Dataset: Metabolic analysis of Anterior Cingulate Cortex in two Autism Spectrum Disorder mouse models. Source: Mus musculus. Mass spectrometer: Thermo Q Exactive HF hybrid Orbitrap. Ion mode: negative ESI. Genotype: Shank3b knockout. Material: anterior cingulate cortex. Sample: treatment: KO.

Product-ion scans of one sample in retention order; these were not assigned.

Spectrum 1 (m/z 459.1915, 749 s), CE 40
51.3089 : 899; 85.5347 : 931; 86.4213 : 1000; 88.2341 : 767; 114.1855 : 961; 135.9204 : 929

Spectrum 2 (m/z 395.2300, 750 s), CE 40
59.0140 : 1000; 110.9701 : 284; 257.9588 : 335; 280.2842 : 320

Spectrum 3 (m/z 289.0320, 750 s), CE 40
63.6167 : 136; 118.5089 : 149; 142.9253 : 230; 225.3033 : 133; 247.5746 : 143; 253.0947 : 159; 289.0331 : 1000

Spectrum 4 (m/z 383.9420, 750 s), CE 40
59.0141 : 1000; 67.4941 : 98; 69.8258 : 95; 73.6099 : 95; 83.3810 : 108; 92.2865 : 96; 98.2757 : 105; 169.3984 : 117; 180.2027 : 114; 191.7614 : 111

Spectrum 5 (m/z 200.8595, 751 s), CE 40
59.0140 : 32; 99.9261 : 1000; 100.9264 : 28; 200.8598 : 664

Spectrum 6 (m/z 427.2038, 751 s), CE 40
53.5840 : 320; 56.0482 : 315; 63.4726 : 374; 94.2287 : 332; 101.3812 : 337; 121.3784 : 332; 156.9191 : 350; 320.5621 : 388; 427.2048 : 1000

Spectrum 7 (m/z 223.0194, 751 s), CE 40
52.8920 : 773; 58.2475 : 657; 59.7949 : 559; 89.0029 : 1000; 139.7800 : 912; 157.8904 : 704

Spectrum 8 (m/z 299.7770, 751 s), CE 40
78.0942 : 132; 146.1396 : 135; 199.8518 : 1000; 299.7784 : 416

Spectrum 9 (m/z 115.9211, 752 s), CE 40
99.9261 : 414; 100.9262 : 9; 115.9210 : 1000

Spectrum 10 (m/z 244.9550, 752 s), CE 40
142.9254 : 1000; 143.9254 : 63; 244.9555 : 486

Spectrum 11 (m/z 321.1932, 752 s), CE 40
74.9910 : 33; 76.9703 : 435; 94.9809 : 84; 134.9944 : 56; 136.9733 : 24; 142.9254 : 33; 149.0090 : 32; 150.9893 : 84; 152.9689 : 36; 287.1515 : 61; 302.3041 : 24; 303.1821 : 391; 305.1601 : 56; 321.1929 : 1000

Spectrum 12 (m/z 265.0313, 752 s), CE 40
50.0220 : 50; 131.0143 : 198; 133.0097 : 1000; 142.9261 : 97; 213.9065 : 56; 221.0235 : 237; 247.0209 : 105; 265.0336 : 271

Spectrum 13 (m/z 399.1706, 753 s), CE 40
119.8326 : 28; 139.1110 : 28; 149.1426 : 31; 154.9479 : 1000; 172.9583 : 84; 199.8518 : 48; 216.1001 : 29; 302.2898 : 151; 351.0362 : 33; 365.1250 : 36; 381.1613 : 44; 399.1707 : 131

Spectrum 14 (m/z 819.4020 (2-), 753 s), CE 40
184.4200 : 230; 192.1346 : 237; 231.7703 : 269; 280.7261 : 289; 302.2918 : 1000; 810.8949 : 408

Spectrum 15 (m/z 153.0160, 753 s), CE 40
69.1432 : 58; 70.1550 : 50; 76.1676 : 50; 78.8013 : 45; 80.2648 : 49; 133.0098 : 1000; 153.0167 : 208

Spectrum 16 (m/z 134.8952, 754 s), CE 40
99.9261 : 67; 117.9190 : 10; 134.8951 : 1000

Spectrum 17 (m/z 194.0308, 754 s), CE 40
59.0140 : 1000; 101.9984 : 539; 130.0180 : 604; 149.0427 : 488; 151.8940 : 529; 176.0202 : 509

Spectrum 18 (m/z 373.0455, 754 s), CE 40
59.0141 : 651; 83.9552 : 318; 93.0795 : 340; 149.8400 : 359; 174.2197 : 400; 208.9764 : 331; 225.0080 : 588; 336.2805 : 353; 354.1220 : 354; 357.0144 : 1000

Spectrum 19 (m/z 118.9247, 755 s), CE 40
69.1022 : 5; 70.0000 : 5; 99.9260 : 20; 101.9243 : 39; 101.9309 : 9; 102.9302 : 6; 118.9247 : 1000

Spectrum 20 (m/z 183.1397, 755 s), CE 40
66.9989 : 160; 183.1397 : 1000

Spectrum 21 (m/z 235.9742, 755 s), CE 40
59.0140 : 1000; 191.9847 : 86; 208.9512 : 28; 235.9745 : 54

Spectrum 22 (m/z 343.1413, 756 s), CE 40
53.0672 : 208; 99.9260 : 326; 129.9063 : 218; 141.9287 : 838; 142.9250 : 1000; 194.9063 : 242; 343.1417 : 573

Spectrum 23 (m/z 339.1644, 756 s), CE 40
107.0042 : 43; 122.8932 : 51; 175.2083 : 46; 183.0126 : 352; 296.8851 : 52; 319.9586 : 46; 339.1644 : 1000

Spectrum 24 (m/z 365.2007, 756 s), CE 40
57.9177 : 862; 59.3728 : 882; 59.3778 : 869; 66.6435 : 931; 88.3505 : 939; 90.5762 : 850; 113.4416 : 973; 142.9252 : 981; 149.3171 : 901; 149.6781 : 877; 160.9563 : 1000; 165.5298 : 908

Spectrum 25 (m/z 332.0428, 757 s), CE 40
142.9258 : 1000; 143.9253 : 220; 246.0200 : 289; 314.0314 : 549; 332.0432 : 646

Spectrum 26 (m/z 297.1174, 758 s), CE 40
79.9576 : 77; 89.9386 : 50; 118.9195 : 46; 172.9562 : 49; 233.1542 : 286; 297.1174 : 1000

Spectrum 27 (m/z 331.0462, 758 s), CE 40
59.0139 : 155; 79.9240 : 142; 101.1347 : 165; 142.9251 : 1000; 172.0688 : 145; 302.2761 : 205; 313.0336 : 240; 331.0466 : 352

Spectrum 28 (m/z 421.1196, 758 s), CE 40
81.1939 : 265; 90.6013 : 258; 96.6134 : 240; 114.2583 : 295; 162.7677 : 303; 421.1185 : 1000

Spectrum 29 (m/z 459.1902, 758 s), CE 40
65.9283 : 926; 149.9772 : 917; 154.9483 : 963; 311.2137 : 955; 426.4943 : 1000

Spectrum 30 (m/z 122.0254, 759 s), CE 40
66.0351 : 541; 94.0304 : 1000; 114.9280 : 187; 122.0252 : 920

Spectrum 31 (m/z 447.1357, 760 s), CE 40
78.9593 : 300; 149.0014 : 172; 263.8983 : 80; 277.1449 : 75; 447.1351 : 1000

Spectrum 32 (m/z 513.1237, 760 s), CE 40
58.9020 : 95; 115.9212 : 1000; 116.9292 : 195; 208.8713 : 115; 302.2978 : 237; 367.3386 : 106; 397.4826 : 108

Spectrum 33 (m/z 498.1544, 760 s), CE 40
57.0145 : 360; 184.9725 : 427; 390.4812 : 496; 414.0739 : 430; 456.1432 : 1000

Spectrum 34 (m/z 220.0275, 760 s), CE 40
63.0368 : 15; 86.0106 : 18; 88.0062 : 36; 89.0028 : 89; 96.0336 : 13; 109.9938 : 12; 117.9290 : 39; 118.9261 : 23; 143.9254 : 52; 176.0204 : 18; 202.0164 : 23; 202.8520 : 19; 220.0273 : 1000

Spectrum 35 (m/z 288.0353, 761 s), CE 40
52.0749 : 97; 53.9977 : 87; 142.9253 : 212; 177.0251 : 112; 188.0625 : 94; 288.0359 : 1000

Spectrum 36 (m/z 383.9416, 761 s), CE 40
59.0141 : 1000; 124.0198 : 94; 235.9735 : 113; 323.1916 : 131

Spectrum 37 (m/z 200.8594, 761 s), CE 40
59.0141 : 30; 99.9262 : 1000; 100.9263 : 39; 200.8598 : 695

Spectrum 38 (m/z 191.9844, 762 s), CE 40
50.8803 : 50; 56.3327 : 41; 59.0140 : 1000; 107.9269 : 64

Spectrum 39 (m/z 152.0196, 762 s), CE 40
80.9635 : 56; 132.0134 : 1000; 133.0095 : 369; 152.0206 : 130

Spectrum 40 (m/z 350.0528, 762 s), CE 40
115.8370 : 483; 140.0503 : 504; 171.1133 : 457; 181.1129 : 458; 302.2925 : 1000

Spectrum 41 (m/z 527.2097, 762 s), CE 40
113.0342 : 294; 154.9568 : 325; 159.9898 : 258; 181.9234 : 271; 263.1834 : 276; 357.9942 : 288; 361.7191 : 322; 527.2105 : 1000

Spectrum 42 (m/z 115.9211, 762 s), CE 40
99.9261 : 402; 100.9263 : 12; 115.9210 : 1000

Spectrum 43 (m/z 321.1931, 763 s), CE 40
74.9910 : 39; 76.9704 : 448; 93.0016 : 19; 94.9810 : 81; 134.9944 : 48; 136.9739 : 27; 149.0099 : 20; 150.9901 : 70; 152.9683 : 36; 287.1521 : 68; 303.1825 : 448; 304.1843 : 24; 305.1619 : 52; 321.1930 : 1000

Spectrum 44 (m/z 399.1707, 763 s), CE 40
154.9480 : 1000; 172.9577 : 69; 227.8220 : 21; 302.2916 : 48; 381.1630 : 34; 383.1410 : 35; 399.1713 : 119

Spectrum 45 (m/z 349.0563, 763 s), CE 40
171.1389 : 712; 217.0372 : 591; 218.0296 : 495; 263.2284 : 477; 302.3037 : 775; 304.9106 : 1000; 331.0397 : 427

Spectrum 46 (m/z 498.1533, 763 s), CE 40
112.1067 : 399; 139.8427 : 402; 302.2852 : 1000; 380.3280 : 393; 438.1299 : 486; 456.1427 : 846

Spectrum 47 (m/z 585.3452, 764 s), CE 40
171.1397 : 704; 172.9645 : 526; 284.2238 : 561; 302.2836 : 1000; 370.2525 : 493; 391.0930 : 464

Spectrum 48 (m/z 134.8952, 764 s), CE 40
59.9124 : 5; 99.9262 : 60; 134.8951 : 1000

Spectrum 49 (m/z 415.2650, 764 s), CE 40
62.5357 : 134; 64.8609 : 143; 68.0560 : 148; 86.6183 : 131; 116.9284 : 188; 120.0126 : 1000

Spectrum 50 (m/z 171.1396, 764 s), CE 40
171.0203 : 19; 171.1055 : 34; 171.1395 : 1000; 171.1760 : 16

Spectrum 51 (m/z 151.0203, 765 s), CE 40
57.0748 : 55; 96.9682 : 57; 131.0143 : 1000; 132.0135 : 253; 136.0167 : 151; 151.0226 : 70

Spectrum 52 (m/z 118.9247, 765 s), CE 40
99.9263 : 16; 101.9244 : 38; 107.0081 : 6; 118.9247 : 1000

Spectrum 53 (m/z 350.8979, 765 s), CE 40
219.0288 : 58; 270.9306 : 78; 306.9076 : 1000; 306.9477 : 46

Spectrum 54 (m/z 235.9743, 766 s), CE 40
59.0140 : 1000; 191.9847 : 77; 208.9513 : 28; 235.9742 : 48

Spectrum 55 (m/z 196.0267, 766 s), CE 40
129.9118 : 316; 132.0136 : 1000; 133.0103 : 634; 176.0203 : 691; 178.0165 : 373

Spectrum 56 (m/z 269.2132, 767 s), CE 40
250.0605 : 222; 269.2129 : 1000

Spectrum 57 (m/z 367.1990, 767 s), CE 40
83.7220 : 675; 112.7275 : 811; 142.9248 : 1000; 149.8606 : 842; 253.1020 : 789

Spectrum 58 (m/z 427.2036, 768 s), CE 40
71.0894 : 332; 77.9779 : 275; 268.2696 : 295; 427.2037 : 1000

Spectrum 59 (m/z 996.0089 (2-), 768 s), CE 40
149.1440 : 404; 166.8262 : 370; 294.9461 : 404; 326.1337 : 431; 404.6474 : 446; 479.9517 : 482; 524.2967 : 427; 745.3666 : 479; 911.5782 : 476; 986.9988 : 872; 987.4980 : 1000; 996.0112 : 840; 1610.2609 : 542; 1691.2405 : 496

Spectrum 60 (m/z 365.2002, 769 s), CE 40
120.9777 : 571; 121.1538 : 527; 142.9260 : 516; 265.2992 : 490; 302.2720 : 1000

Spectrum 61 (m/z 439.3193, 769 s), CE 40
59.0141 : 1000; 97.0880 : 353; 190.2441 : 327; 302.2967 : 670

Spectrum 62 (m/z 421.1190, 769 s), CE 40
74.8810 : 377; 159.0459 : 390; 166.8053 : 325; 177.9049 : 346; 421.1194 : 1000

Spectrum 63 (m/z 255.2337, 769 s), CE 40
107.0974 : 8; 255.2338 : 1000

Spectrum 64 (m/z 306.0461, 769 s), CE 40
86.9848 : 72; 130.0183 : 212; 131.0139 : 365; 174.0249 : 906; 175.0212 : 737; 241.8546 : 77; 244.0279 : 108; 247.9562 : 92; 262.0365 : 172; 288.0360 : 1000; 289.0310 : 118; 302.2995 : 135; 306.0454 : 241

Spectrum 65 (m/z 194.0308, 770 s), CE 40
52.9740 : 708; 73.8962 : 695; 88.0445 : 804; 130.0180 : 1000

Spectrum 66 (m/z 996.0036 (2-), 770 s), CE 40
174.7852 : 460; 181.5354 : 513; 206.0458 : 442; 434.0634 : 526; 494.0646 : 448; 657.5764 : 445; 815.6574 : 474; 987.0091 : 1000; 987.5009 : 616; 996.0098 : 743; 1603.8365 : 478; 1621.2936 : 510

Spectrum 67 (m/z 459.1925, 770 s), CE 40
60.3957 : 408; 80.3346 : 439; 154.9478 : 1000

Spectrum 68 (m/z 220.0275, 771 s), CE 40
86.0103 : 15; 88.0060 : 41; 89.0023 : 92; 117.9287 : 32; 118.9251 : 18; 142.9243 : 16; 143.9254 : 47; 202.8506 : 14; 220.0273 : 1000

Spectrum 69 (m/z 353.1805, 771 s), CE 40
70.0216 : 26; 83.0930 : 31; 183.0128 : 421; 270.9333 : 38; 272.0696 : 30; 293.0246 : 32; 308.9043 : 119; 353.1803 : 1000

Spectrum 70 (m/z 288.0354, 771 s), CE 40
129.9038 : 119; 136.9867 : 99; 142.9254 : 224; 288.0354 : 1000

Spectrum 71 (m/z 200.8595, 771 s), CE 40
59.0140 : 32; 99.9262 : 1000; 100.9263 : 34; 200.8598 : 702

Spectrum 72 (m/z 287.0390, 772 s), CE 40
142.9251 : 418; 145.9090 : 139; 237.9093 : 148; 287.0390 : 1000

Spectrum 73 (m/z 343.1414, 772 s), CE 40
99.9258 : 182; 136.8563 : 167; 141.9290 : 525; 142.9251 : 754; 177.9035 : 483; 302.2963 : 230; 343.1398 : 1000

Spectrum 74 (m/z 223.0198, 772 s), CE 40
89.0024 : 115; 97.9838 : 111; 172.9582 : 147; 179.0109 : 179; 223.0229 : 1000

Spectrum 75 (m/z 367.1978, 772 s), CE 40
108.0855 : 533; 117.9095 : 549; 129.9187 : 662; 142.9254 : 1000; 273.7059 : 566

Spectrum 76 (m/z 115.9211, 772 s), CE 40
99.9262 : 398; 100.9264 : 13; 115.9211 : 1000

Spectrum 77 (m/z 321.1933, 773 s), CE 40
74.9909 : 39; 76.9703 : 458; 93.0018 : 16; 94.9809 : 87; 134.9940 : 27; 136.9736 : 27; 149.0102 : 15; 150.9894 : 90; 152.9686 : 26; 287.1515 : 54; 303.1822 : 415; 304.1847 : 27; 305.1611 : 66; 321.1929 : 1000

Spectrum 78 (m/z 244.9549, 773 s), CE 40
142.9254 : 1000; 143.9253 : 66; 244.9554 : 529

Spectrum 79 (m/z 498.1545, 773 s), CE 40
217.7571 : 452; 257.7710 : 384; 302.2968 : 971; 320.6617 : 447; 456.1448 : 1000

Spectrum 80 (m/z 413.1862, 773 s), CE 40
87.9316 : 97; 116.9287 : 91; 154.9477 : 240; 168.9637 : 1000; 235.8157 : 101; 269.9254 : 97; 302.2899 : 113; 413.1817 : 115

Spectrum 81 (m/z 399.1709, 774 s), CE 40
154.9479 : 1000; 172.9584 : 76; 381.1591 : 41; 399.1712 : 96

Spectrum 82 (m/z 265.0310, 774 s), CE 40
59.9964 : 43; 117.9647 : 49; 131.0142 : 179; 132.0141 : 45; 133.0095 : 1000; 134.0081 : 60; 142.9253 : 62; 221.0236 : 225; 239.9680 : 42; 247.0216 : 78; 265.0328 : 226

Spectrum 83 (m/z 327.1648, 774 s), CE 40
57.0228 : 128; 89.0293 : 124; 137.8180 : 119; 199.0075 : 330; 327.1645 : 1000

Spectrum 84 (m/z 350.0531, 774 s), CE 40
51.9355 : 696; 60.9172 : 688; 218.0311 : 1000; 302.2582 : 695; 302.2951 : 974; 306.9100 : 865; 332.0421 : 796

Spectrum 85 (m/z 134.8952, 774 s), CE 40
99.9262 : 57; 120.9779 : 7; 134.8951 : 1000

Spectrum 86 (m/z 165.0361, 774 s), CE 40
51.5029 : 221; 52.4126 : 193; 114.1836 : 225; 118.9249 : 375; 120.5813 : 206; 145.0300 : 1000; 152.6506 : 236

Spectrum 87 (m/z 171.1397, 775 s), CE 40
130.0179 : 84; 171.1396 : 1000

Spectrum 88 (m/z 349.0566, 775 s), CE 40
85.9790 : 587; 266.2999 : 486; 304.9086 : 1000; 346.4243 : 525

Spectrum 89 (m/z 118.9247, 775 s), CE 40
99.9260 : 18; 101.9243 : 41; 101.9310 : 8; 118.9246 : 1000

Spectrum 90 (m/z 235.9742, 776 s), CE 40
59.0140 : 1000; 60.0175 : 20; 191.9849 : 70; 208.9510 : 31; 235.9745 : 45

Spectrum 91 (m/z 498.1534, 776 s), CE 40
184.8945 : 314; 338.8105 : 333; 438.1334 : 353; 456.1430 : 1000
